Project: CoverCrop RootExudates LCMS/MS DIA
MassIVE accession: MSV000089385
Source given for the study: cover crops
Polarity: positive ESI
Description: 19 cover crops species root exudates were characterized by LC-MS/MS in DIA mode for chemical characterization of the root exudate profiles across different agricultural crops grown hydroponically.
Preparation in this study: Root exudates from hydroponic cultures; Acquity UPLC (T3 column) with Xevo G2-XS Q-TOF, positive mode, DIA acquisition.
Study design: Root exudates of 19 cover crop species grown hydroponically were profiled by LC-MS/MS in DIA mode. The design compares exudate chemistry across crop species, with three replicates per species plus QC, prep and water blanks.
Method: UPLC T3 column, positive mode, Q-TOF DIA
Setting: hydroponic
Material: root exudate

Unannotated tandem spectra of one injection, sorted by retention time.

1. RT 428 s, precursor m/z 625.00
MAJOR (10-100%): m/z 333.2041, 91.0544, 623.3965, 455.3514, 335.1849, 429.1883, 439.3560, 425.2511, 201.0470, 279.0944, 437.3404, 84.9598, 535.2908, 265.1072, 511.1574, 373.1991, 532.2839, 339.1567

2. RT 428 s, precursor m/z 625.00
MAJOR (10-100%): m/z 532.2842, 623.3973, 91.0543, 455.3510, 333.2024, 429.1883, 335.1843, 437.3416, 535.2910, 84.9601, 532.7864, 201.0466, 511.1576, 265.1083, 279.0938, 311.1461, 425.2515, 613.3698

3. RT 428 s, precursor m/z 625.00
MAJOR (10-100%): m/z 532.2844, 623.3962, 532.7865, 311.1472, 455.3510, 437.3407, 535.2900, 84.9599, 91.0542, 333.2032, 265.1078, 279.0943, 201.0468, 425.1698, 133.0870, 511.1593, 280.2071, 395.1694

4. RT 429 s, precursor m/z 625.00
MAJOR (10-100%): m/z 532.2839, 532.7851, 311.1470, 623.3960, 535.2898, 84.9596, 395.1682, 425.1702, 91.0544, 533.2867, 437.3397, 279.0931, 201.0465, 265.1076, 280.2068, 133.0874, 250.1597, 511.1582

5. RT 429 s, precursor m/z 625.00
MAJOR (10-100%): m/z 532.2843, 532.7863, 311.1472, 395.1681, 201.0473, 623.3967, 425.1698, 535.2894, 84.9601, 279.0938, 533.2889, 91.0543, 280.2054, 133.0871, 415.3326, 265.1076, 250.1596, 284.2384

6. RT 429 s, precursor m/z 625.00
MAJOR (10-100%): m/z 532.2848, 395.1681, 425.1696, 311.1468, 532.7856, 279.0941, 84.9600, 201.0469, 535.2888, 623.3959, 280.2064, 416.3615, 415.1739, 415.3312, 282.2210, 133.0871, 250.1591, 265.1073

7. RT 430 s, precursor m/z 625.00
MAJOR (10-100%): m/z 395.1678, 532.2839, 416.3630, 84.9599, 425.1705, 279.0941, 311.1480, 423.3611, 201.0466, 535.2868, 280.2062, 532.7859, 415.1747, 623.3975, 282.2219, 284.2382, 91.0540, 265.1076

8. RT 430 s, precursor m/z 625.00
MAJOR (10-100%): m/z 416.3632, 395.1667, 423.3613, 535.2910, 201.0471, 280.2062, 441.3728, 84.9598, 425.1741, 279.0947, 532.2865, 91.0543, 282.2212, 351.2132, 415.1749, 311.1473, 439.3576, 333.2034

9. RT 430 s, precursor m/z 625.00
MAJOR (10-100%): m/z 423.3617, 441.3723, 416.3630, 84.9599, 395.1675, 599.3925, 279.0929, 201.0462, 557.3010, 280.2056, 425.1696, 535.2897, 91.0546, 282.2212, 439.3585, 421.3470, 351.2133, 133.0871

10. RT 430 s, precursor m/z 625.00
MAJOR (10-100%): m/z 423.3616, 441.3724, 599.3932, 84.9598, 279.0939, 416.3631, 201.0468, 311.1480, 280.2064, 424.3653, 442.3763, 439.3587, 425.1723, 535.2899, 515.2608, 557.3005, 395.1680, 284.2385

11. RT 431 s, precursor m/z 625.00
MAJOR (10-100%): m/z 423.3624, 441.3723, 599.3942, 554.2977, 201.0466, 279.0933, 424.3661, 311.1462, 515.2618, 84.9597, 557.3026, 442.3760, 439.3565, 617.4055, 280.2065, 484.2323, 91.0546, 331.1514

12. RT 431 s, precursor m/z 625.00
MAJOR (10-100%): m/z 423.3623, 441.3728, 214.2535, 554.2980, 599.3947, 331.1520, 311.1475, 554.8015, 439.3569, 279.0940, 515.2634, 424.3660, 84.9601, 201.0473, 557.3019, 442.3768, 421.3462, 617.4052

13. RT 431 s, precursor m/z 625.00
MAJOR (10-100%): m/z 214.2533, 423.3621, 554.2974, 441.3727, 331.1524, 554.7986, 599.3931, 439.3570, 311.1474, 421.3461, 215.2567, 201.0467, 84.9603, 424.3661, 557.3004, 515.2621, 555.3011, 279.0936

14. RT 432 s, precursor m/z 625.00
MINOR (0-10%): m/z 311.1469, 201.0474, 424.3652, 84.9603, 557.3013, 279.0939, 490.2325, 555.3006
MAJOR (10-100%): m/z 214.2533, 331.1526, 423.3613, 554.2970, 441.3712, 215.2568, 554.7992, 439.3562, 421.3474, 599.3925

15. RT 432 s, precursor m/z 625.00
MINOR (0-10%): m/z 554.8009, 424.3648, 84.9597, 201.0475, 421.3473, 279.0941, 557.3011, 581.3828, 599.3937, 332.1552, 511.3780
MAJOR (10-100%): m/z 214.2534, 331.1526, 423.3621, 554.2980, 215.2569, 439.3564, 441.3730

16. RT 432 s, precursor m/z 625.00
MINOR (0-10%): m/z 581.3822, 439.3562, 441.3718, 585.2881, 84.9602, 405.3502, 201.0468, 599.3923, 279.0931, 526.2407, 557.3036
MAJOR (10-100%): m/z 214.2530, 423.3612, 331.1515, 215.2563, 424.3648, 554.2974, 511.3776

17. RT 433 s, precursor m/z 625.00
MINOR (0-10%): m/z 526.2438, 201.0464, 84.9601, 554.2983, 279.0938, 203.1801
MAJOR (10-100%): m/z 214.2532, 423.3618, 331.1520, 424.3652, 511.3769, 513.2675, 581.3819, 441.3711, 215.2564, 585.2881, 405.3510, 599.3937

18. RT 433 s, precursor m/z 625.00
MINOR (0-10%): m/z 617.4038, 203.1802, 84.9601
MAJOR (10-100%): m/z 423.3617, 214.2533, 441.3727, 424.3656, 513.2666, 599.3934, 331.1520, 581.3831, 511.3782, 585.2885, 405.3508, 442.3762, 491.2397, 215.2561, 600.3973

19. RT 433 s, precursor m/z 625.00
MINOR (0-10%): m/z 203.1797, 585.2887, 618.4098, 605.4407, 491.7418, 331.1525
MAJOR (10-100%): m/z 441.3726, 423.3620, 599.3940, 442.3759, 424.3656, 617.4048, 600.3979, 214.2539, 513.2669, 581.3831, 491.2407, 405.3511

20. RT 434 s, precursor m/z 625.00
MINOR (0-10%): m/z 605.4407, 618.4080, 203.1796, 309.1183, 217.1952, 491.2402, 305.0864, 163.0602, 323.0973
MAJOR (10-100%): m/z 441.3727, 423.3620, 599.3937, 442.3760, 424.3654, 617.4047, 600.3975, 405.3513, 581.3839

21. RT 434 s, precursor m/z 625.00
MINOR (0-10%): m/z 309.1183, 217.1951, 163.0602, 305.0868, 323.0971, 459.3831
MAJOR (10-100%): m/z 441.3729, 423.3618, 599.3939, 617.4046, 442.3763, 600.3976, 424.3663, 405.3514, 581.3835, 605.4412, 618.4083, 203.1796

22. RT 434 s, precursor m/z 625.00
MINOR (0-10%): m/z 605.4413, 618.4082, 203.1798, 309.1183, 163.0603, 217.1953, 305.0869, 323.0975, 459.3834
MAJOR (10-100%): m/z 441.3727, 423.3622, 599.3943, 442.3756, 617.4047, 424.3667, 600.3976, 405.3517, 581.3837

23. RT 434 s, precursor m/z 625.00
MINOR (0-10%): m/z 581.3839, 605.4414, 618.4084, 203.1799, 309.1185, 163.0602, 217.1954, 305.0870, 323.0976, 459.3835
MAJOR (10-100%): m/z 441.3724, 423.3622, 599.3945, 442.3757, 424.3644, 617.4053, 600.3982, 405.3518

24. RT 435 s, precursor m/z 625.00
MINOR (0-10%): m/z 405.3516, 581.3833, 605.4412, 618.4081, 203.1795, 309.1184, 217.1953, 305.0868, 163.0603, 323.0971, 459.3832
MAJOR (10-100%): m/z 441.3729, 423.3629, 599.3942, 442.3761, 424.3663, 617.4045, 600.3975

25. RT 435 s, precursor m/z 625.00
MINOR (0-10%): m/z 405.3521, 581.3843, 605.4418, 618.4094, 203.1800, 309.1187, 163.0604, 305.0874, 217.1954, 443.3793, 323.0978
MAJOR (10-100%): m/z 441.3730, 423.3626, 599.3949, 442.3768, 424.3661, 617.4055, 600.3983

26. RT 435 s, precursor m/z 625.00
MINOR (0-10%): m/z 405.3520, 581.3838, 605.4415, 618.4090, 203.1797, 309.1182, 305.0871, 217.1954, 163.0604, 323.0978, 443.3814
MAJOR (10-100%): m/z 441.3724, 423.3618, 599.3946, 442.3763, 424.3660, 617.4051, 600.3982

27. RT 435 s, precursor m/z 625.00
MINOR (0-10%): m/z 405.3517, 581.3837, 605.4415, 203.1796, 618.4088, 309.1184, 217.1952, 163.0603, 305.0871, 323.0975, 459.3833
MAJOR (10-100%): m/z 441.3727, 423.3619, 599.3943, 442.3763, 424.3652, 617.4052, 600.3979

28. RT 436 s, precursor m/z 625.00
MINOR (0-10%): m/z 405.3518, 581.3839, 605.4415, 618.4082, 203.1798, 309.1182, 163.0603, 217.1954, 305.0869, 323.0972, 443.3812
MAJOR (10-100%): m/z 441.3723, 423.3628, 599.3942, 442.3756, 424.3673, 617.4052, 600.3980

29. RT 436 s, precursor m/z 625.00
MINOR (0-10%): m/z 405.3514, 581.3835, 605.4412, 618.4083, 203.1796, 309.1182, 217.1951, 305.0868, 163.0603, 443.3810, 323.0972
MAJOR (10-100%): m/z 441.3729, 423.3622, 599.3939, 442.3763, 424.3656, 617.4045, 600.3979

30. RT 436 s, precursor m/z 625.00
MINOR (0-10%): m/z 581.3829, 605.4406, 618.4077, 203.1796, 491.2392, 309.1180, 305.0865, 163.0601, 217.1948, 323.0968
MAJOR (10-100%): m/z 441.3723, 423.3619, 599.3934, 442.3758, 424.3653, 617.4042, 600.3972, 405.3513

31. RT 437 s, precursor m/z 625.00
MINOR (0-10%): m/z 605.4406, 618.4073, 242.2845, 203.1794, 505.3343, 491.7408, 431.2607, 309.1180
MAJOR (10-100%): m/z 441.3726, 423.3621, 599.3939, 442.3760, 424.3654, 617.4043, 600.3972, 491.2398, 405.3517, 581.3829

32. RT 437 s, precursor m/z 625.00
MAJOR (10-100%): m/z 441.3726, 423.3623, 599.3939, 442.3762, 424.3655, 491.2398, 617.4045, 505.3340, 600.3972, 242.2849, 431.2618, 495.1261, 598.3227, 511.1577, 219.1858, 405.3514, 581.3827, 491.7413

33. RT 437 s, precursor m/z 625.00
MAJOR (10-100%): m/z 441.3721, 423.3618, 599.3931, 505.3336, 495.1258, 442.3754, 431.2612, 491.2395, 424.3651, 617.4047, 598.3238, 219.1859, 242.2845, 511.1576, 600.3972, 491.7411, 598.8259, 581.3828

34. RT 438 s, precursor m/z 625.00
MAJOR (10-100%): m/z 441.3727, 423.3619, 495.1259, 505.3338, 599.3937, 431.2610, 424.3650, 442.3766, 491.2389, 617.4037, 598.3231, 219.1854, 511.1570, 600.3965, 180.1387, 491.7417, 506.3383, 496.1301

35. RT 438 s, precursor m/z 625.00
MAJOR (10-100%): m/z 423.3620, 441.3726, 505.3345, 599.3934, 495.1262, 442.3764, 424.3650, 431.2609, 491.2406, 617.4045, 600.3969, 491.7416, 180.1382, 219.1838, 581.3832, 506.3379, 511.1574, 598.3245

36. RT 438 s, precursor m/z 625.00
MINOR (0-10%): m/z 203.1797, 180.1383, 605.4398, 618.4092
MAJOR (10-100%): m/z 423.3620, 441.3725, 505.3344, 599.3935, 495.1262, 424.3656, 442.3762, 431.2609, 617.4038, 491.2402, 600.3975, 581.3823, 506.3375, 491.7420

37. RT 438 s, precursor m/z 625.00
MINOR (0-10%): m/z 203.1795, 605.4398, 405.3511, 483.2540
MAJOR (10-100%): m/z 423.3618, 441.3724, 505.3340, 599.3934, 424.3658, 442.3763, 431.2608, 491.2393, 495.1265, 617.4044, 600.3969, 506.3372, 581.3818, 491.7412

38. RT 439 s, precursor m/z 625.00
MINOR (0-10%): m/z 203.1795, 405.3504, 605.4405
MAJOR (10-100%): m/z 423.3615, 441.3721, 505.3340, 599.3926, 431.2604, 424.3647, 442.3758, 491.2391, 506.3379, 617.4041, 600.3966, 495.1258, 581.3834, 491.7415, 262.1772

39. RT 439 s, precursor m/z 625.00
MINOR (0-10%): m/z 600.3971, 235.1696, 491.7409, 357.1675, 581.3829, 569.2023, 495.1259
MAJOR (10-100%): m/z 505.3340, 423.3615, 441.3723, 431.2611, 599.3929, 506.3377, 424.3647, 491.2404, 262.1769, 442.3756, 617.4048

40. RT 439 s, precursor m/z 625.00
MINOR (0-10%): m/z 357.1679, 617.4047, 620.3368, 201.0468, 569.2010, 279.0947, 432.2654
MAJOR (10-100%): m/z 505.3346, 423.3622, 441.3727, 431.2614, 506.3377, 262.1775, 599.3939, 424.3653, 235.1696, 491.2391, 442.3758

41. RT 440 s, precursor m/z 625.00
MINOR (0-10%): m/z 235.1695, 599.3926, 620.3346, 569.2020, 491.2397, 357.1671, 84.9598, 432.2639, 453.2454, 201.0467, 298.2527, 130.1592
MAJOR (10-100%): m/z 505.3341, 431.2610, 506.3377, 262.1765, 423.3614, 441.3718

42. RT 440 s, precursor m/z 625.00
MINOR (0-10%): m/z 569.1992, 235.1696, 272.2581, 620.3347, 201.0472, 432.2650, 453.2432, 599.3940, 279.0933, 84.9599, 130.1599, 507.3403
MAJOR (10-100%): m/z 505.3344, 431.2614, 506.3378, 262.1764, 423.3620, 441.3725

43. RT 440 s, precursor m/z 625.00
MINOR (0-10%): m/z 569.2011, 423.3620, 272.2583, 441.3723, 84.9598, 201.0468, 620.3379, 507.3391, 453.2429, 279.0935, 597.2891, 432.2654, 235.1689, 560.2512
MAJOR (10-100%): m/z 505.3347, 506.3382, 431.2616, 262.1765

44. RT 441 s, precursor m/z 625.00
MINOR (0-10%): m/z 569.2000, 272.2583, 423.3607, 262.1772, 441.3712, 507.3388, 84.9599, 201.0465, 597.2907, 279.0940, 298.2528, 511.1574, 560.2463
MAJOR (10-100%): m/z 505.3344, 506.3377, 431.2618

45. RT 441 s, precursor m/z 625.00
MINOR (0-10%): m/z 569.2009, 511.1575, 423.3622, 272.2586, 507.3395, 441.3715, 84.9600, 265.1080, 298.2532, 597.2874, 279.0942, 201.0468
MAJOR (10-100%): m/z 505.3345, 506.3378, 431.2611

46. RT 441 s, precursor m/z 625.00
MINOR (0-10%): m/z 431.2617, 569.2005, 265.1080, 512.1611, 507.3403, 207.0658, 423.3620, 84.9600, 279.0931
MAJOR (10-100%): m/z 505.3344, 506.3380, 511.1572

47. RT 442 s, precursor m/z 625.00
MINOR (0-10%): m/z 265.1072, 431.2607, 569.1988, 207.0654, 149.0236, 507.3401, 189.0561, 471.1641, 355.0810, 423.3619, 429.1895, 597.2888, 235.1123
MAJOR (10-100%): m/z 505.3342, 511.1571, 506.3376, 512.1605

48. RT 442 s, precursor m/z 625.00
MINOR (0-10%): m/z 207.0649, 149.0233, 355.0804, 431.2601, 471.1646, 189.0560, 569.1996, 297.0389, 507.3391, 429.1888, 84.9599, 413.1230, 281.1290
MAJOR (10-100%): m/z 505.3340, 511.1568, 506.3373, 512.1608, 265.1072

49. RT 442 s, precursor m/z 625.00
MINOR (0-10%): m/z 207.0657, 281.1290, 149.0236, 355.0817, 471.1653, 189.0553, 297.0396, 507.3399, 431.2614, 572.2878, 569.1993, 513.1630, 413.1224
MAJOR (10-100%): m/z 505.3345, 511.1572, 506.3381, 512.1608, 265.1075

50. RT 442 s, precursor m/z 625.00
MINOR (0-10%): m/z 572.2870, 149.0235, 355.0807, 471.1650, 189.0549, 297.0396, 413.1233, 507.3395, 527.2646, 513.1634, 569.1984
MAJOR (10-100%): m/z 505.3342, 511.1573, 506.3382, 512.1606, 281.1285, 265.1071, 207.0652

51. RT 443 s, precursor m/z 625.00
MINOR (0-10%): m/z 207.0657, 471.1658, 149.0233, 355.0810, 527.2655, 189.0554, 573.2911, 282.1326, 297.0397, 507.3400, 413.1231
MAJOR (10-100%): m/z 505.3346, 511.1574, 281.1287, 506.3381, 512.1611, 572.2874, 265.1075

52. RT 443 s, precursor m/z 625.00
MINOR (0-10%): m/z 265.1071, 527.2654, 207.0657, 149.0235, 573.2892, 282.1320, 471.1648, 441.3726, 355.0813, 423.3614, 549.3589, 507.3401
MAJOR (10-100%): m/z 505.3344, 511.1575, 281.1288, 506.3382, 572.2869, 512.1611

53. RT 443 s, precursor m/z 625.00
MINOR (0-10%): m/z 512.1613, 527.2660, 599.3937, 265.1069, 549.3610, 573.2903, 207.0654, 442.3764, 282.1320, 507.3401, 424.3656
MAJOR (10-100%): m/z 505.3346, 511.1573, 281.1291, 506.3378, 441.3723, 423.3616, 572.2869

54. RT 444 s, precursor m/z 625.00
MINOR (0-10%): m/z 549.3600, 600.3974, 405.3519, 512.1605, 163.0599, 527.2657, 617.4033, 265.1083
MAJOR (10-100%): m/z 505.3346, 441.3726, 423.3619, 506.3383, 511.1577, 281.1291, 599.3931, 442.3759, 424.3652, 572.2869

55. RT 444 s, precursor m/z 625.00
MINOR (0-10%): m/z 581.3832, 549.3605, 203.1795, 141.0186, 418.2104
MAJOR (10-100%): m/z 505.3347, 441.3726, 423.3622, 599.3939, 442.3765, 424.3656, 511.1572, 506.3382, 600.3977, 405.3516, 163.0603, 281.1291, 617.4044

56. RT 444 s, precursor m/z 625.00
MINOR (0-10%): m/z 581.3824, 203.1795, 141.0181, 512.1609, 549.3607, 217.1948
MAJOR (10-100%): m/z 441.3725, 423.3621, 505.3347, 599.3940, 442.3762, 511.1576, 424.3654, 506.3378, 600.3975, 163.0602, 405.3511, 617.4042

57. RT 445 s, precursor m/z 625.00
MINOR (0-10%): m/z 512.1606, 581.3826, 203.1794, 549.3598, 141.0181, 217.1947
MAJOR (10-100%): m/z 441.3719, 423.3615, 505.3340, 511.1565, 599.3934, 442.3756, 424.3650, 600.3965, 163.0601, 405.3512, 506.3373, 617.4037

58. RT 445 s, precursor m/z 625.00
MINOR (0-10%): m/z 581.3826, 549.3601, 265.1078, 207.0657, 203.1797
MAJOR (10-100%): m/z 441.3725, 423.3620, 511.1573, 505.3344, 599.3939, 442.3759, 424.3653, 512.1616, 600.3973, 163.0601, 506.3384, 405.3509, 617.4042

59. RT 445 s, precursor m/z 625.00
MAJOR (10-100%): m/z 441.3724, 511.1573, 423.3618, 505.3346, 599.3938, 442.3757, 424.3651, 512.1610, 600.3972, 265.1075, 506.3380, 549.3600, 163.0603, 405.3509, 207.0655, 617.4044, 355.0811, 149.0236

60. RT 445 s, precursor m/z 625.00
MINOR (0-10%): m/z 600.3973, 405.3517, 471.1653, 189.0556
MAJOR (10-100%): m/z 511.1572, 441.3723, 423.3620, 505.3340, 599.3932, 512.1605, 442.3763, 424.3652, 549.3598, 265.1071, 207.0652, 506.3380, 149.0233, 355.0812
